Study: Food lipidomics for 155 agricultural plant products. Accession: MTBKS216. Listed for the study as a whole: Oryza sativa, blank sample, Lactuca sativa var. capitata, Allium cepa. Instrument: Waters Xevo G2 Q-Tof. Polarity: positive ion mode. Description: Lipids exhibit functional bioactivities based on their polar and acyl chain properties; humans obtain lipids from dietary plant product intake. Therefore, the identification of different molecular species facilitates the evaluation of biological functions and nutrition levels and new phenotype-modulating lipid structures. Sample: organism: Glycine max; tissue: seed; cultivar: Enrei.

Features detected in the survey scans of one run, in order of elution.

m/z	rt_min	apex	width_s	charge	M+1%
1004.8421	7.44	1.4e3	13	-	-
945.7493	7.44	1.4e3	14	-	-
1034.9003	7.44	8.5e2	17	-	-
211.1303	7.44	6.8e2	27	-	-
889.6384	7.47	1.5e3	8	-	-
149.0228	7.47	1.4e3	20	-	-
1044.8696	7.47	1.4e3	12	-	-
690.5125	7.47	1.0e3	19	-	-
601.5231	7.47	9.6e2	13	-	-
936.8063	7.47	8.2e2	10	-	-
1035.9197	7.47	7.5e2	14	-	-
918.6037	7.47	7.0e2	19	-	-
1019.8742	7.47	5.5e2	16	-	-
984.8196	7.51	2.1e3	17	-	-
919.6395	7.51	8.6e2	14	-	-
900.7283	7.51	8.0e2	8	-	-
916.9199	7.51	7.4e2	16	-	-
915.6236	7.54	1.5e3	16	-	-
982.2711	7.54	9.6e2	8	-	-
227.1274	7.54	6.5e2	23	-	-
392.2851	7.57	2.0e3	57	-	-
129.1011	7.57	1.3e3	25	-	-
980.2739	7.57	1.1e3	6	-	-
911.7040	7.60	1.8e3	20	-	-
213.1135	7.60	1.1e3	16	-	-
877.7776	7.60	1.1e3	19	-	-
985.8492	7.60	1.1e3	14	-	-
169.0861	7.60	9.6e2	21	-	-
962.8623	7.64	1.1e3	13	-	-
1007.8589	7.64	7.1e2	14	-	-
892.9795	7.68	2.1e3	7	-	-
908.7340	7.68	1.5e3	18	-	-
891.6673	7.68	1.1e3	17	-	-
1047.8948	7.68	5.9e2	19	-	-
971.8115	7.71	1.5e3	15	-	-
947.7536	7.71	1.3e3	15	-	-
918.9452	7.71	1.2e3	17	-	-
857.7279	7.71	6.8e2	19	-	-
309.2267	7.71	5.6e2	25	-	-
990.8554	7.75	1.6e3	15	1	77
